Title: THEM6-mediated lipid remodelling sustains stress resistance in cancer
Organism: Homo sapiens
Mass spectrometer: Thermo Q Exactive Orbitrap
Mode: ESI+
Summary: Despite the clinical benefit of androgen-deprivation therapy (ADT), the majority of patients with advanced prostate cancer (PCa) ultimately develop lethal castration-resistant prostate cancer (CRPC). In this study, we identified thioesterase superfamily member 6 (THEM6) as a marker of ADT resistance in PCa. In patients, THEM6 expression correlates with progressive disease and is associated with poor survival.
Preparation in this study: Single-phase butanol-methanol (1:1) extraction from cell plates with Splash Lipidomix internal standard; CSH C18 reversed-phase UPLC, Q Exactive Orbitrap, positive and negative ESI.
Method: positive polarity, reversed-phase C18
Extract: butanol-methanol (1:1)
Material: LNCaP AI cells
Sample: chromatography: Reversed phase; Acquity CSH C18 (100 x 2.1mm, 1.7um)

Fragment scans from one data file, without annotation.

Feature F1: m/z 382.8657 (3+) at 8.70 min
m/z 142.9483: 9; 164.9302: 64; 244.8956: 6; 262.9069: 17; 266.8785: 40; 284.8889: 100; 346.8474: 4; 364.8557: 5; 382.8669: 3.

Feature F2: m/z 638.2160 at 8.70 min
m/z 54.2262: 59; 57.2739: 73; 66.3781: 68; 90.4937: 82; 141.4870: 76; 220.5181: 86; 347.8378: 82; 408.5449: 100; 523.0840: 96.

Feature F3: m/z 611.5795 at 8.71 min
m/z 73.0469: 25; 91.0575: 6; 149.0450: 12; 167.0556: 4; 221.0845: 17; 222.0853: 9; 239.0951: 24; 240.0958: 11; 241.0924: 4; 266.9993: 3; 281.0511: 6; 282.0519: 5; 285.0099: 15; 286.0100: 11; 287.0077: 4; 299.0618: 18; 300.0624: 14; 301.0594: 6; 355.0702: 81; 356.0707: 100; 357.0681: 44; 400.9843: 3; 401.9848: 5; 415.0371: 4; 416.0375: 7; 417.0353: 4; 419.9967: 4; 490.0564: 3.

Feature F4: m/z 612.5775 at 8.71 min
m/z 73.0468: 22; 91.0575: 6; 149.0449: 9; 167.0554: 4; 221.0844: 13; 222.0849: 5; 223.0816: 6; 239.0949: 20; 240.0960: 8; 241.0919: 10; 281.0509: 4; 282.0518: 2; 283.0486: 4; 285.0096: 10; 286.0101: 6; 287.0073: 10; 299.0617: 14; 300.0625: 7; 301.0595: 14; 355.0700: 55; 356.0705: 45; 357.0681: 100; 358.0683: 15; 402.9827: 5; 416.0384: 2; 417.0357: 8; 420.9930: 4; 491.0552: 3.

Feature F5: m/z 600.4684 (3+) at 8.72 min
m/z 127.4274: 2; 133.0860: 23; 145.5353: 2; 156.4048: 2; 164.9300: 4; 177.1123: 5; 185.5707: 2; 193.8267: 2; 283.8062: 2; 284.8875: 7; 289.1152: 3; 294.7738: 2; 357.9277: 3; 386.8363: 32; 398.8330: 3; 404.8479: 100; 404.8968: 5; 415.2557: 37; 453.1978: 3; 540.3630: 4; 600.4713: 6.

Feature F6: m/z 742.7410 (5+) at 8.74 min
m/z 316.2948: 4; 327.3879: 3; 416.4054: 4; 510.7709: 13; 528.7795: 57; 537.5012: 4; 546.7897: 100; 608.7523: 7; 626.7570: 7; 627.6804: 4; 644.7658: 39; 680.1810: 4; 719.9573: 4; 733.9452: 4; 917.1396: 4.

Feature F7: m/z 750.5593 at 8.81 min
m/z 88.1122: 100; 116.0167: 2; 117.8363: 2; 181.0153: 2; 280.2080: 2; 501.7503: 2; 532.1298: 2; 576.0826: 2; 584.5933: 2.

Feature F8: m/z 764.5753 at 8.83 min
m/z 77.0587: 3; 85.1012: 3; 102.1279: 100; 179.7790: 3; 235.9783: 3; 298.2022: 3; 308.8596: 3; 448.0487: 3.

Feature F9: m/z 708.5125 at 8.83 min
m/z 54.9050: 8; 59.9881: 10; 83.0434: 9; 159.1886: 8; 196.8538: 8; 303.2878: 10; 416.8456: 10; 435.2063: 12; 495.2639: 18; 551.3300: 100; 607.3890: 81; 663.4483: 47.

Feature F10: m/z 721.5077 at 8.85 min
m/z 59.0607: 100; 79.0248: 4; 83.9738: 4; 226.2707: 4; 361.2843: 4; 506.7942: 5; 509.2948: 4; 576.8841: 4; 701.1147: 4.

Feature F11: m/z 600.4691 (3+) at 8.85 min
m/z 124.3399: 2; 133.0857: 18; 140.3508: 2; 164.9302: 3; 177.1120: 7; 210.1562: 2; 232.8208: 2; 239.9200: 3; 253.0770: 3; 284.8883: 5; 313.4684: 3; 350.9105: 3; 351.7684: 4; 386.8372: 30; 404.8475: 100; 413.8684: 3; 415.2529: 35; 423.2627: 3; 433.0666: 3; 526.1134: 3; 600.4663: 7; 608.8883: 4; 628.1055: 4; 744.0111: 4; 971.4973: 4; 1008.5278: 4; 1288.4464: 4; 1720.1399: 4.

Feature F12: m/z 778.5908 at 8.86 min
m/z 74.0965: 2; 116.1434: 100; 134.8196: 2; 139.1152: 2; 259.1211: 2; 337.2155: 2; 455.1612: 2; 678.8036: 2.
